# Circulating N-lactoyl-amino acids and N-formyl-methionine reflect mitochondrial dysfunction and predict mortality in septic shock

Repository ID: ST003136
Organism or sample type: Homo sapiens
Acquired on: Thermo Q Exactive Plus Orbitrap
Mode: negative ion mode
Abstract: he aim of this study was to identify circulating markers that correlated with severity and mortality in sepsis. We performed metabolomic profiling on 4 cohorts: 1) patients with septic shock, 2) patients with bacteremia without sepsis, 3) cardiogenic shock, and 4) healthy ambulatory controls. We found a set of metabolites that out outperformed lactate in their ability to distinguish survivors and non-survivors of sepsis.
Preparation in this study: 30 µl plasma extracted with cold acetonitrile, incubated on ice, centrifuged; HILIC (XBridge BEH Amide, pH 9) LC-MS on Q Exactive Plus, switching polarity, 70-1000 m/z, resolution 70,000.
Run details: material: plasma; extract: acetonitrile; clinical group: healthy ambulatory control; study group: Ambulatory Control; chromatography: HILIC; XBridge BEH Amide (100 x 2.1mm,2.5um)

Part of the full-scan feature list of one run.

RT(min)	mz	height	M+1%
1.44	241.217	2.7e6	-
1.45	199.170	1.8e7	-
1.45	197.155	4.4e6	-
1.45	223.798	1.8e6	-
1.45	132.868	1.8e6	-
1.45	221.801	1.4e6	-
1.45	134.865	1.1e6	-
1.45	225.796	1.0e6	-
1.45	185.155	8.5e5	-
1.45	291.125	8.4e5	37
1.45	296.231	8.2e5	-
1.47	195.139	2.4e6	13
1.47	125.900	1.8e6	-
1.47	155.874	1.5e6	-
1.49	171.139	6.9e6	11
1.49	115.040	5.7e6	5
1.49	864.576	1.6e6	57
1.49	271.228	1.2e6	18
1.49	421.224	1.1e6	25
1.49	866.591	9.7e5	47
1.49	868.607	9.4e5	51
1.51	293.176	1.7e7	19
1.51	157.087	8.1e6	8
1.51	183.139	5.3e6	11
1.51	840.576	3.6e6	49
1.51	842.590	1.8e6	44
1.51	193.123	1.8e6	12
1.51	241.181	1.3e6	14
1.51	239.165	1.2e6	15
1.51	137.024	1.0e6	9
1.51	236.106	9.8e5	-
1.51	595.495	9.6e5	42
1.51	221.155	8.1e5	16
1.53	169.123	4.2e6	11
1.53	748.529	1.7e6	46
1.53	593.479	1.4e6	41
1.53	722.513	1.3e6	45
1.53	762.508	1.3e6	46
1.53	844.607	1.2e6	52
1.53	750.544	1.2e6	43
1.53	746.513	1.1e6	46
1.55	816.577	5.7e6	50
1.55	283.109	4.1e6	19
1.55	180.103	1.6e6	-
1.55	766.539	1.2e6	47
1.55	738.508	8.7e5	52
1.55	155.071	8.5e5	8
1.55	156.042	8.3e5	-
1.55	799.561	8.3e5	45
1.57	187.134	1.0e7	11
1.57	157.123	9.0e6	10
1.57	313.239	2.2e6	21
1.57	215.165	1.6e6	11
1.59	165.092	7.7e6	10
1.59	185.118	3.6e6	10
1.59	213.150	2.5e6	13
1.59	143.071	1.6e6	7
1.59	167.108	1.5e6	13
1.59	148.040	1.4e6	-
1.59	325.202	1.1e6	-
1.59	163.040	9.2e5	-
1.61	143.108	1.2e7	9
1.61	280.622	1.3e6	-
1.61	101.025	1.3e6	-
1.61	107.050	9.5e5	-
1.61	498.290	9.3e5	30
1.61	201.150	9.0e5	-
1.63	182.046	1.3e6	-
1.65	129.056	1.3e8	7
1.65	159.103	1.1e6	-
1.67	582.378	8.6e6	32
1.67	604.363	1.4e6	33
1.67	565.363	1.3e6	25
1.67	626.346	8.0e5	34
1.69	580.363	1.0e7	31
1.69	602.346	3.5e6	34
1.69	563.347	1.8e6	28
1.69	254.623	1.2e6	24
1.69	134.895	1.1e6	-
1.69	568.362	9.0e5	29
1.71	554.347	4.3e7	29
1.71	578.347	1.9e7	31
1.71	537.331	7.6e6	27
1.71	561.331	3.0e6	29
1.71	500.278	2.8e6	26
1.71	480.309	1.8e6	27
1.71	524.278	1.7e6	30
1.73	255.631	2.4e6	29
1.73	478.294	1.3e6	25
1.73	552.331	1.2e6	28
1.77	476.278	3.0e6	25
1.77	87.009	2.6e6	-
1.79	90.019	3.3e6	-
1.79	146.966	9.7e5	-
1.79	526.314	9.1e5	28
1.81	179.057	7.1e6	7
1.81	129.092	8.8e5	8
1.83	114.020	9.5e5	5
1.85	87.009	3.6e6	3
1.87	283.109	2.0e6	18
1.89	90.019	3.3e6	-
1.93	115.040	2.0e7	6
1.93	188.072	8.0e5	12
1.95	101.061	2.4e6	-
1.95	254.982	2.1e6	5
1.99	115.076	2.1e6	7
2.01	80.917	8.7e5	-
2.03	121.029	1.1e6	-
2.05	78.919	8.6e6	-
2.05	140.919	1.1e6	-
2.13	72.993	2.2e6	-
2.15	80.917	1.1e7	-
2.15	78.919	9.7e6	-
2.15	178.844	2.3e6	-
2.15	180.842	2.2e6	-
2.15	142.917	1.7e6	1
2.15	140.919	1.6e6	-
2.17	121.029	1.9e6	8
2.17	100.004	1.3e6	4
2.21	78.919	8.0e6	-
2.25	151.051	1.3e6	8
2.27	554.347	1.0e7	28
2.27	141.017	2.9e6	-
2.27	107.051	1.8e6	-
2.31	101.025	4.4e6	5
2.33	537.331	1.7e6	28
2.35	267.124	1.5e6	14
2.37	131.071	2.0e6	8
2.39	476.279	1.7e6	24
2.39	500.279	1.1e6	28
2.53	165.042	4.6e6	6
2.53	255.631	2.0e6	24
2.53	115.040	1.5e6	6
2.55	90.019	2.4e6	-
2.57	94.981	3.0e6	-
2.57	116.929	2.4e6	-
2.57	165.056	2.0e6	10
2.57	75.009	1.9e6	2
2.57	172.958	1.7e6	-
2.60	103.004	1.4e6	3
2.60	119.017	1.0e6	5
2.62	448.307	2.9e6	30
2.62	446.291	1.3e6	31
2.64	90.019	3.0e7	0
2.64	87.009	2.7e7	3
2.64	197.068	2.5e6	8
2.72	90.019	2.1e7	-
2.72	87.009	1.9e7	-
2.77	293.055	8.9e5	11
2.85	117.056	6.3e6	-
3.00	141.017	4.0e6	-
3.00	83.025	1.2e6	4
3.11	306.058	8.1e5	9
3.17	92.928	8.5e6	-
3.17	152.884	1.2e6	-
3.17	96.922	9.0e5	-
3.17	286.925	8.6e5	7
3.19	135.031	6.3e6	6
3.19	150.887	1.2e6	-
3.21	279.039	1.4e8	10
3.21	191.020	1.4e7	6
3.21	243.062	1.3e7	10
3.21	129.019	9.4e6	6
3.21	94.925	6.1e6	-
3.21	111.020	2.1e6	5
3.21	96.970	1.3e6	-
3.21	171.008	9.4e5	6
3.21	268.801	8.7e5	-
3.23	134.895	4.0e6	-
3.23	238.049	1.2e6	11
3.23	136.892	1.2e6	-
3.23	96.922	1.1e6	-
3.23	117.019	1.0e6	4
3.23	294.993	9.2e5	-
3.23	85.030	8.0e5	4
3.24	178.051	4.9e7	10
3.24	148.028	1.2e7	5
3.24	214.028	1.8e6	10
3.24	134.061	1.3e6	11
3.26	112.052	2.6e7	4
3.26	181.051	5.8e6	10
3.26	263.064	1.0e6	-
3.28	239.093	4.1e6	13
3.28	162.842	1.6e6	-
3.28	164.840	1.4e6	-
3.28	121.030	8.9e5	7
3.30	92.928	7.5e6	-
3.40	281.055	2.9e6	10
3.42	89.025	1.7e6	-
3.55	89.025	4.3e6	-
3.61	75.009	1.9e6	-
3.66	198.954	1.2e6	-
3.68	263.104	1.8e7	14
3.68	103.040	2.3e6	-
3.68	197.068	2.2e6	7
3.68	106.059	1.1e6	-
3.70	194.046	5.8e6	9
3.70	72.943	9.4e5	-
3.70	70.946	8.8e5	-
3.72	101.025	6.4e6	-
3.72	102.020	3.3e6	7
3.72	117.019	1.3e6	6
3.72	116.035	1.2e6	9
3.72	142.051	9.2e5	12
3.72	128.035	8.7e5	5
3.74	103.040	3.7e7	4
3.74	106.059	3.0e7	5
3.74	124.991	1.5e7	-
3.74	89.025	9.6e6	3
3.74	218.092	7.9e6	-
3.74	215.073	4.8e6	-
3.74	92.035	4.4e6	-
3.74	75.009	3.0e6	3
3.74	151.026	2.1e6	5
3.74	73.030	1.5e6	-
3.74	255.233	1.4e6	20
3.74	102.028	1.1e6	13
3.74	105.053	1.0e6	7
3.74	90.019	8.5e5	-
3.76	85.005	1.1e6	-
3.78	464.302	1.0e6	27
3.80	216.981	9.2e5	-
3.82	225.025	1.8e6	-
3.82	101.061	1.1e6	-
3.84	92.928	1.1e7	-
3.84	94.925	7.8e6	-
3.84	300.019	1.9e6	12
3.86	134.895	6.2e6	-
3.86	96.922	1.4e6	-
3.86	116.929	9.4e5	-
3.86	195.053	9.2e5	-
3.88	164.839	3.7e6	-
3.88	162.843	3.6e6	-
3.88	166.835	1.7e6	19
3.88	511.291	1.2e6	29
3.88	194.906	1.2e6	-
3.88	96.970	1.1e6	-
3.90	201.054	2.6e6	6
3.90	117.056	2.4e6	5
3.90	268.801	9.5e5	-
3.90	152.884	9.3e5	-
3.90	150.887	8.8e5	-
3.92	225.063	1.4e7	9
3.94	129.019	1.4e6	6
4.03	141.017	5.4e6	5
4.03	83.025	1.2e6	-
4.05	203.083	3.9e7	12
4.05	261.041	3.3e6	11
4.05	239.059	1.1e6	13
4.05	155.010	9.0e5	11
4.05	111.020	8.3e5	-
4.07	429.154	9.2e5	28
4.09	264.089	5.4e6	5
4.09	261.079	3.6e6	9
4.09	263.092	1.3e6	9
4.09	291.996	8.6e5	-
4.09	260.082	8.1e5	-
4.11	92.035	6.5e8	0
4.11	89.025	4.2e8	0
4.11	164.072	3.9e7	10
4.11	190.052	3.8e7	3
4.11	103.040	2.7e7	-
4.11	193.062	2.7e7	-
4.11	187.042	1.4e7	6
4.11	90.028	1.4e7	-
4.11	223.082	1.2e7	8
4.11	199.038	1.1e7	6
4.11	189.056	9.6e6	5
4.11	192.066	7.2e6	6
4.11	105.047	6.6e6	9
4.11	186.046	3.3e6	9
4.11	215.033	2.2e6	6
4.11	163.061	2.2e6	10
4.11	182.066	2.2e6	-
4.11	90.019	2.1e6	-
4.11	360.077	1.9e6	9
4.11	204.048	1.8e6	-
4.11	256.103	1.7e6	-
4.11	87.009	1.6e6	-
4.11	185.076	1.5e6	-
4.11	357.067	1.4e6	16
4.11	224.022	1.3e6	-
4.11	253.093	1.1e6	-
4.11	207.058	1.0e6	-
4.11	179.056	9.8e5	-
4.11	147.045	9.4e5	-
4.11	227.032	8.7e5	-
4.11	428.157	8.4e5	-
4.11	174.037	8.3e5	-
4.13	89.025	3.5e8	0
4.15	105.047	3.3e7	2
4.15	204.068	1.1e7	5
4.15	201.058	7.9e6	9
4.15	104.044	5.4e6	-
4.15	203.071	3.0e6	-
4.15	200.061	1.9e6	-
4.15	215.073	1.3e6	-
4.22	189.041	1.1e7	9
4.24	130.087	1.2e8	0
4.24	131.091	7.9e6	3
4.24	212.090	8.5e5	11
4.26	269.055	1.1e6	10
4.28	141.017	6.1e6	-
4.28	130.051	4.7e6	5
4.28	135.068	2.6e6	-
4.28	88.041	1.2e6	-
4.30	243.062	7.9e6	9
4.36	183.016	2.2e7	5
4.36	218.103	1.8e6	10
4.36	165.005	1.8e6	5
4.36	140.010	1.0e6	-
4.41	119.035	5.9e6	4
4.41	149.046	1.0e6	6
4.43	130.087	5.2e7	7
4.45	128.072	1.9e6	7
4.49	160.062	4.0e6	7
4.51	151.061	2.3e6	6
4.51	256.060	2.0e6	10
4.51	133.051	1.0e6	-
4.51	187.038	8.1e5	-
4.53	75.009	1.7e6	4
4.53	137.036	9.5e5	6
4.55	116.035	1.3e7	4
4.55	148.044	8.0e6	-
4.55	74.025	1.9e6	-
4.57	77.021	9.7e5	-
4.59	144.030	9.3e5	5
4.61	151.007	1.9e6	5
4.65	92.035	6.4e6	-
4.65	176.093	1.5e6	8
4.65	328.107	1.2e6	13
4.67	139.026	2.5e6	8
4.69	103.004	8.2e5	-
4.71	204.014	9.3e5	5
4.75	311.666	1.6e6	34
4.75	592.075	1.6e6	20
4.77	182.032	1.0e8	6
4.77	180.067	1.8e7	10
4.77	139.026	1.2e7	4
4.77	165.005	1.0e7	6
4.77	387.053	4.3e6	10
4.77	96.021	2.3e6	3
4.77	183.029	1.9e6	4
4.77	365.071	9.7e5	12
4.83	83.025	1.3e6	-
4.85	199.969	3.6e6	3
4.87	116.072	9.1e7	0
4.87	92.035	5.2e6	-
4.87	117.075	4.9e6	3
4.87	329.029	1.4e6	7
4.87	146.082	1.4e6	-
4.89	128.035	5.3e7	6
4.89	146.046	5.7e6	6
4.91	271.004	3.9e6	4
4.91	249.022	1.8e6	-
4.91	281.067	1.1e6	6
4.93	105.019	1.5e6	-
4.99	161.046	8.2e5	-
5.01	105.019	1.4e7	3
5.01	180.034	9.6e5	-
5.02	114.056	3.5e7	5
5.02	89.025	1.8e7	-
5.02	141.017	1.2e7	4
5.02	139.026	2.2e6	-
5.02	196.059	1.8e6	-
5.02	103.004	1.6e6	-
5.02	285.083	1.1e6	13
5.02	291.103	9.1e5	-
5.02	82.954	8.8e5	-
5.04	124.007	5.3e7	2
5.04	74.024	1.5e7	-
5.04	101.025	1.3e7	-
5.04	294.120	1.2e7	12
5.04	300.140	1.1e7	5
5.04	308.099	2.6e6	13
5.04	184.098	2.5e6	9
5.04	314.119	2.3e6	6
5.04	304.071	2.3e6	8
5.04	163.025	2.2e6	7
5.04	310.091	1.8e6	-
5.04	177.041	1.8e6	7
5.04	366.151	1.1e6	9
5.04	242.052	1.0e6	8
5.04	360.131	9.9e5	22
5.04	248.072	9.7e5	-
5.04	364.162	8.3e5	19
5.04	299.136	8.2e5	-
5.04	287.052	8.1e5	-
5.06	221.053	4.4e7	-
5.06	223.050	1.5e7	-
5.06	171.078	8.5e6	6
5.06	351.141	8.0e6	13
5.06	357.161	7.0e6	8
5.06	131.035	5.7e6	-
5.06	181.072	1.6e6	-
5.06	104.035	7.9e5	-
5.08	215.033	5.1e7	6
5.08	92.035	5.0e7	-
5.08	74.024	2.4e7	-
5.08	220.050	2.9e6	-
